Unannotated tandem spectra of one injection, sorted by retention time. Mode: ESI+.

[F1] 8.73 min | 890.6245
227.2012:14%
228.2053:9%
229.2073:4%
255.2317:1%
309.2781:1%
311.2962:1%
886.6704:2%
887.6686:1%
890.6253:100%

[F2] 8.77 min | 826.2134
121.1023:10%
135.1178:7%
199.1702:15%
227.2012:100%
228.2065:26%
233.1783:7%
309.2788:93%
310.2799:19%
313.2692:7%
325.2744:8%
393.2060:9%
515.3190:6%
822.5298:9%
823.5487:7%

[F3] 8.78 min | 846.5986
133.0865:1%
199.1710:1%
227.2012:10%
228.2045:7%
229.2074:2%
309.2780:5%
310.2806:2%
311.2927:2%
842.6453:1%
843.2090:1%
843.5658:1%
844.5822:2%
845.0781:1%
846.5988:100%

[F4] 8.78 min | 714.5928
189.1097:3%
262.2536:3%
283.2604:3%
309.2771:11%
310.2807:4%
311.2932:10%
333.1525:4%
393.2144:4%
415.2268:3%
431.2019:3%
647.4908:3%
648.4814:4%
711.4637:7%
714.5912:100%

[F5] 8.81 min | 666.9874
117.0907:54%
172.0935:29%
173.1542:100%
175.1323:31%
227.2026:36%
231.1969:33%
283.2696:28%
310.2785:30%
371.2412:37%
372.2409:28%
387.2698:31%
414.2747:33%
429.2865:34%
665.4438:39%

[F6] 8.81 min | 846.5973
89.0617:8%
133.0858:15%
171.1376:11%
177.1113:7%
283.2640:11%
284.2653:7%
309.2792:53%
310.2826:10%
311.2934:7%
843.5608:6%
843.5912:8%
844.5720:9%
845.0682:7%
846.5973:100%

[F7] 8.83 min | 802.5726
133.0874:3%
177.1097:3%
227.2012:6%
228.2046:4%
247.2450:2%
265.2526:3%
309.2799:13%
310.2820:2%
311.2941:3%
798.6141:7%
799.1662:2%
799.6165:9%
800.6220:2%
802.5730:100%

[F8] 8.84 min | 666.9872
93.0732:29%
115.1114:75%
116.1144:29%
173.1525:100%
199.1695:42%
231.1979:56%
233.1747:35%
283.2615:30%
284.2679:32%
309.2792:40%
311.2926:40%
387.2352:30%
429.2773:36%
621.4243:35%

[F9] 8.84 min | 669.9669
119.0887:8%
149.1315:4%
173.1556:13%
249.1088:5%
255.1574:6%
283.2708:5%
361.2341:12%
387.2670:4%
391.2519:4%
417.2243:7%
666.5449:5%
667.4301:6%
668.4482:6%
669.9675:100%

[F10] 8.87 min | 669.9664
115.1128:7%
125.0958:7%
173.1537:10%
259.1588:8%
283.2627:13%
311.2941:12%
312.3006:8%
317.1710:9%
361.2339:29%
415.2797:7%
415.3169:8%
667.4763:7%
667.5554:8%
669.9648:100%

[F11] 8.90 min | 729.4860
89.0613:5%
109.1032:5%
133.0853:11%
177.1128:8%
188.1040:6%
247.2421:11%
265.2543:11%
299.2577:5%
309.2787:100%
310.2834:22%
311.2957:31%
312.2991:12%
631.3839:6%
729.4908:30%

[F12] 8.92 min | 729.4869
133.0854:12%
157.1222:9%
177.1113:9%
191.1774:9%
247.2430:11%
291.2685:9%
299.2581:9%
309.2791:100%
310.2838:23%
311.2950:79%
312.2974:14%
327.2062:8%
727.4750:15%
727.9671:7%

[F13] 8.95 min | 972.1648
117.0909:5%
133.0866:12%
177.1143:9%
247.2441:5%
265.2539:7%
283.1762:5%
283.2649:13%
291.2684:5%
299.2547:7%
309.2792:100%
310.2829:24%
311.2896:7%
969.6913:7%
972.1635:8%

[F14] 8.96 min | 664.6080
89.0598:7%
133.0874:5%
171.1381:8%
177.1132:5%
199.1693:13%
200.1746:3%
227.2010:100%
228.2048:17%
255.2321:13%
283.2641:9%
309.2800:4%
664.6031:5%

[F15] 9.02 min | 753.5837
125.0945:2%
133.0871:1%
283.2612:2%
284.2711:2%
285.2789:2%
309.2785:8%
310.2817:2%
311.2933:3%
312.2953:4%
365.2579:1%
402.2332:1%
751.5532:2%
751.6125:4%
753.5847:100%

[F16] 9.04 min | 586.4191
148.1238:8%
174.0950:7%
263.1634:12%
291.1543:9%
299.1644:12%
300.1691:7%
304.1960:8%
305.1724:14%
329.2134:9%
411.3625:8%
581.4553:14%
582.4435:14%
583.4420:100%
584.4453:46%

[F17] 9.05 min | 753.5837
133.0866:4%
227.2012:4%
309.2803:35%
310.2815:9%
311.2955:6%
312.2973:4%
319.1863:4%
353.3127:4%
437.2413:4%
705.4921:7%
706.4959:4%
751.5408:7%
751.6000:10%
753.5835:100%

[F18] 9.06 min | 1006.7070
133.0900:7%
177.1109:8%
199.1695:10%
227.1998:9%
228.2024:7%
255.2311:28%
256.2361:8%
284.2613:6%
309.2786:24%
310.2834:8%
311.2833:7%
939.6154:9%
1002.6642:7%
1006.7056:100%

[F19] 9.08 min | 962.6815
227.2008:12%
228.2053:6%
229.2094:3%
255.2321:11%
256.2362:7%
257.2377:5%
283.2655:2%
284.2685:2%
309.2782:5%
311.2928:2%
958.7250:2%
959.6350:2%
959.7161:2%
962.6816:100%

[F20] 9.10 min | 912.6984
227.2019:100%
228.2047:13%
255.2330:94%
256.2362:15%
912.6981:19%

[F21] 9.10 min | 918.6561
227.2010:7%
228.2054:5%
229.2077:2%
255.2328:7%
256.2360:5%
257.2393:3%
283.2637:3%
284.2678:1%
309.2808:2%
310.2852:1%
311.2959:2%
914.7037:2%
915.6995:1%
918.6571:100%

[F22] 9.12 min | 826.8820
81.0704:5%
133.0862:6%
227.2015:17%
255.2318:8%
309.2794:77%
310.2825:17%
311.2952:100%
312.2973:27%
313.3046:5%
325.2746:5%
329.1573:9%
349.1839:5%
353.3071:5%
377.2136:5%

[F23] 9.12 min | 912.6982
199.1700:20%
227.2012:87%
228.2043:16%
255.2330:100%
256.2360:17%
271.2266:3%
283.2640:23%
284.2674:3%
309.2796:4%
912.6976:17%

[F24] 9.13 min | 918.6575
199.1709:4%
227.2014:11%
228.2066:6%
233.1806:2%
255.2339:6%
256.2363:7%
257.2405:2%
283.2621:17%
284.2671:6%
309.2794:4%
311.2948:10%
312.2952:2%
915.6812:3%
918.6561:100%

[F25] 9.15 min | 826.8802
133.0868:11%
177.1114:4%
227.2013:100%
228.2038:17%
229.2077:5%
255.2325:85%
256.2353:18%
265.2511:4%
309.2796:56%
310.2813:15%
311.2948:62%
312.2990:15%
325.2766:6%
824.6436:13%

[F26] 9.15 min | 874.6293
227.2009:5%
228.2044:6%
229.2062:2%
255.2316:6%
256.2362:5%
257.2392:3%
283.2629:1%
284.2695:1%
309.2788:2%
870.6759:2%
871.6769:1%
872.5766:1%
873.0789:1%
874.6296:100%

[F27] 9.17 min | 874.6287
199.1720:4%
227.1942:6%
228.2024:5%
229.2100:5%
255.2325:7%
256.2351:5%
283.2628:6%
284.2679:4%
309.2814:9%
311.2959:12%
871.6162:5%
872.5768:6%
873.0777:5%
874.6292:100%

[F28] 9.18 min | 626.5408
151.1102:2%
175.1345:2%
211.0958:9%
212.0964:3%
313.1945:2%
367.2259:3%
371.2562:2%
373.2343:2%
395.3683:4%
487.3282:2%
563.3690:2%
623.4634:5%
624.4686:6%
626.5397:100%

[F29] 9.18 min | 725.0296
115.1130:31%
133.0885:42%
173.1520:100%
175.1361:37%
231.1990:29%
262.2510:50%
283.2619:72%
284.2682:34%
285.2752:38%
309.2798:73%
310.2841:51%
467.2812:49%
630.7154:36%
631.0654:41%

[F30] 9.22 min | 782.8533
227.2015:98%
228.2046:14%
255.2327:100%
256.2356:17%
780.6168:10%

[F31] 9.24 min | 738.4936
133.0868:6%
177.1145:6%
227.2010:99%
228.2032:17%
255.2320:100%
256.2359:20%
283.2637:8%
309.2799:71%
310.2824:19%
311.2943:85%
312.2976:21%
326.2729:5%
481.2658:5%
736.5919:9%

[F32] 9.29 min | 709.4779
177.1127:6%
227.2000:8%
267.2677:5%
309.2787:100%
310.2833:17%
311.2948:95%
312.2990:32%
313.3026:7%
325.2743:6%
377.2176:6%
393.2065:5%
485.3147:5%
706.5189:5%
707.5801:19%

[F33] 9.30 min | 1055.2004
177.1105:7%
266.2538:6%
267.2693:8%
309.2790:78%
310.2802:22%
311.2950:100%
312.2998:25%
325.2774:8%
437.2336:6%
1051.7195:6%
1052.2136:16%
1052.7157:13%
1053.2128:21%
1055.1996:86%

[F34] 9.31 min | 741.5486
171.1414:2%
195.0991:2%
284.2681:1%
309.2803:4%
311.2947:3%
312.2994:2%
401.2329:2%
437.3250:2%
485.2860:4%
486.2986:2%
738.5959:4%
739.5120:2%
739.5973:2%
741.5475:100%

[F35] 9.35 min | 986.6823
133.0858:7%
265.2545:3%
309.2794:71%
310.2838:16%
311.2947:100%
312.2972:25%
313.3016:4%
325.2726:10%
335.2938:3%
983.7079:6%
984.1955:5%
984.7048:4%
985.1769:4%
986.6832:12%

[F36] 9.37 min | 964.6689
133.0891:7%
265.2525:6%
309.2799:84%
310.2817:19%
311.2945:100%
312.2975:29%
313.3011:5%
325.2722:15%
355.3233:4%
421.2374:5%
960.6550:5%
961.6702:8%
962.1772:5%
964.6661:10%

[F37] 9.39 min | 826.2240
109.1008:7%
247.2422:10%
265.2529:17%
266.2559:5%
283.2682:10%
309.2790:100%
310.2841:20%
311.2924:9%
349.1859:7%
393.2117:5%
437.2345:5%
823.5499:5%
824.5402:7%
826.2252:6%

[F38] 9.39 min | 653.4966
255.2354:1%
650.5395:1%
651.5042:1%
653.4964:100%

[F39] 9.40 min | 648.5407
171.1412:10%
199.1702:31%
227.2011:98%
228.2041:28%
233.1744:8%
255.2321:100%
256.2359:23%
283.2631:35%
311.2925:30%
312.2963:11%
363.2168:9%
505.3310:11%
645.5014:9%
646.4995:11%

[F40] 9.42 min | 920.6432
265.2556:9%
309.2799:87%
310.2822:17%
311.2948:100%
312.2968:27%
325.2756:7%
377.2193:8%
467.8083:6%
861.6616:8%
917.6491:7%
917.7087:8%
918.6544:8%
918.7170:7%
920.6558:6%

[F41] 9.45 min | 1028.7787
133.0887:14%
199.1687:60%
200.1736:14%
227.2008:100%
255.2318:17%
283.2627:99%
284.2657:22%
285.2733:9%
309.2818:13%
310.2841:15%
311.2926:78%
312.2985:12%
1026.6682:10%
1028.7811:42%

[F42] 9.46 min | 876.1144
177.1133:5%
265.2551:6%
309.2788:90%
310.2816:20%
311.2948:100%
312.2973:27%
325.2773:6%
353.3114:4%
872.5932:5%
872.6796:6%
873.5981:7%
873.6954:40%
873.9199:7%
876.1224:6%

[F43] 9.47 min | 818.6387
95.0860:2%
133.0857:1%
291.2191:1%
309.2779:4%
311.2953:2%
505.3214:1%
796.2020:1%
814.6812:2%
815.5523:2%
815.6033:3%
815.6647:2%
816.6056:2%
816.6651:2%
818.6381:100%

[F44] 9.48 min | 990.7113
107.0810:3%
199.1691:6%
227.2035:6%
228.2051:5%
256.2368:3%
283.2626:9%
284.2653:5%
309.2817:5%
312.2927:4%
986.6418:3%
986.7675:4%
987.6908:4%
988.6854:5%
990.7140:100%

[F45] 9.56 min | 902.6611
200.1747:2%
227.2008:6%
228.2067:6%
255.2335:2%
283.2651:5%
284.2626:5%
285.2691:2%
309.2787:2%
311.2981:2%
312.2954:3%
313.3007:2%
899.7047:3%
899.9506:2%
902.6606:100%

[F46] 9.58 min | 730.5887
729.5858:100%
729.7756:1%
730.5889:39%

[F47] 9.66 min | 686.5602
125.0962:2%
175.1341:1%
311.2899:1%
345.2094:2%
359.2007:1%
375.2219:2%
403.2435:2%
431.2747:2%
433.2710:2%
561.4506:2%
683.4703:2%
683.5412:4%
684.5377:3%
686.5592:100%

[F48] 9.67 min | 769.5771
227.1999:3%
228.2036:2%
229.2083:1%
255.2317:2%
256.2350:3%
283.2633:2%
284.2658:2%
285.2688:1%
767.5902:1%
769.5778:100%

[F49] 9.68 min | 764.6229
199.1690:5%
227.2009:96%
228.2036:13%
255.2323:59%
256.2359:9%
283.2635:100%
284.2667:16%
311.2943:15%
312.2974:3%
764.6196:8%

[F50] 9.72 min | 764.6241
133.0856:4%
177.1134:4%
199.1706:38%
200.1738:9%
227.2004:20%
255.2337:5%
283.2633:25%
309.2773:11%
311.2944:100%
312.2992:24%
313.2974:4%
353.2254:4%
762.5630:4%
764.6224:4%

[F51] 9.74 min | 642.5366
283.2665:3%
311.3003:2%
329.2132:2%
347.2218:1%
639.5114:3%
640.4091:1%
640.5180:4%
640.9089:3%
642.5364:100%

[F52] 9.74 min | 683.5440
115.0750:4%
117.0900:6%
151.1103:4%
175.1349:5%
183.1385:3%
255.2343:4%
256.2333:5%
257.2360:4%
313.1967:4%
385.2351:3%
429.2993:4%
431.2790:8%
681.5272:53%
683.5433:100%

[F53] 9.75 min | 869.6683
133.0874:3%
227.2031:7%
255.2324:14%
256.2362:7%
269.2514:7%
283.2615:5%
284.2684:6%
309.2791:3%
311.2947:10%
312.3007:5%
313.3052:5%
867.5674:3%
867.6411:4%
869.6686:100%

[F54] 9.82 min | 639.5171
255.2316:3%
256.2339:3%
257.2340:2%
283.2657:5%
284.2589:3%
309.2794:3%
311.2904:2%
329.1572:2%
329.2104:1%
347.2247:3%
636.7469:2%
637.4155:2%
637.5056:13%
639.5163:100%

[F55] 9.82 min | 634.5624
101.0721:4%
117.0944:4%
227.2012:13%
228.2039:4%
255.2322:100%
256.2338:24%
269.2489:4%
283.2647:15%
347.2190:44%
348.2223:16%
349.2181:6%
631.4874:7%
632.4427:4%
632.4917:6%

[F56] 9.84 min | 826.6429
255.2331:6%
269.2436:4%
270.2521:5%
283.2643:4%
284.2711:5%
285.2802:3%
309.2816:18%
310.2784:5%
485.2832:5%
693.6005:4%
733.4488:4%
823.5297:5%
824.6139:5%
826.6436:100%

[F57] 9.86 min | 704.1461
309.2802:19%
310.2861:5%
311.2948:100%
312.2992:26%
313.3024:7%
333.1936:5%
389.2315:6%
391.2486:7%
421.2415:8%
457.2727:4%
701.5353:9%
702.0223:6%
702.5384:7%
702.5860:5%

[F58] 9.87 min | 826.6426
177.1118:8%
227.1998:5%
256.2409:5%
261.1888:6%
269.2511:6%
297.2819:8%
309.2773:20%
310.2812:7%
311.2921:5%
513.3394:5%
517.3550:5%
820.5612:6%
823.6323:6%
826.6448:100%

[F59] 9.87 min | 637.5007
133.0881:1%
151.1004:1%
173.0980:1%
226.9605:1%
255.2349:2%
283.2633:1%
286.1370:1%
299.1585:2%
309.2805:2%
311.2925:1%
327.2330:1%
368.9781:1%
635.5203:1%
637.5004:100%

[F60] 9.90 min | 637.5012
121.0624:1%
124.0917:1%
133.0918:1%
249.2309:1%
255.2323:3%
281.2473:2%
283.2622:4%
284.2686:2%
286.1439:1%
309.2832:2%
381.2779:2%
429.9250:1%
617.3838:1%
637.5000:100%

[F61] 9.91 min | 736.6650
89.0589:12%
133.0860:14%
241.2527:14%
255.2328:20%
269.2476:100%
270.2524:22%
283.2641:25%
285.2759:16%
309.2793:23%
311.2920:14%
327.2002:12%
399.2200:12%
733.5604:16%
734.5615:17%

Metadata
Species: Homo sapiens
Acquired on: maXis
Sample: clinical group: transplant recipients, chronic illness; extract: methanol 100%; time: clinic visit; treatment: immunosuppressant therapy after organ transplant; method: reverse phase C18, ESI positive, maXis Impact HD; material: face skin swab; side: Right
Dataset: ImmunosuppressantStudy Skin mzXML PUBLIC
